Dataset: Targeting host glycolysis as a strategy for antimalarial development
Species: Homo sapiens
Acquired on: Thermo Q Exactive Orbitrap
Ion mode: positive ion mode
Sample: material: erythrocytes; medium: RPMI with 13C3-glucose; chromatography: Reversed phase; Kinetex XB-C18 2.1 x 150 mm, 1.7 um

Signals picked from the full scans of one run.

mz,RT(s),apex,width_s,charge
122.020,34,9.0e4,49,-
178.167,34,7.6e4,7,-
171.113,34,6.1e4,34,-
102.536,35,5.8e4,5,-
170.081,35,5.3e4,5,-
139.018,36,7.3e4,21,-
173.117,36,5.1e4,7,-
183.113,36,6.7e4,5,-
191.082,37,5.2e4,3,-
236.957,38,8.0e4,54,-
129.954,38,5.3e4,7,-
98.014,40,1.1e5,44,-
178.058,40,7.5e4,30,-
111.522,40,7.0e4,9,-
88.005,40,7.7e4,24,-
131.071,40,5.0e4,4,-
150.014,41,7.8e4,45,-
175.108,41,6.0e4,25,-
192.160,41,5.7e4,10,-
154.061,41,5.5e4,9,-
163.965,42,2.3e5,44,-
140.962,43,1.7e5,42,-
158.972,43,1.2e5,40,-
146.982,43,8.0e4,41,-
140.996,43,2.0e5,45,-
99.014,43,1.0e5,38,-
108.959,43,9.2e4,41,-
91.505,43,6.3e4,12,-
112.967,44,1.5e5,43,-
101.509,44,1.0e5,43,-
180.990,44,8.1e4,8,-
178.946,44,7.6e4,20,-
276.897,44,7.6e4,7,-
221.941,44,6.9e4,6,-
183.989,44,6.4e4,5,-
155.974,45,1.2e5,48,-
128.971,45,1.0e5,45,-
129.055,45,9.0e4,33,-
259.894,45,8.6e4,18,-
141.952,45,8.1e4,8,-
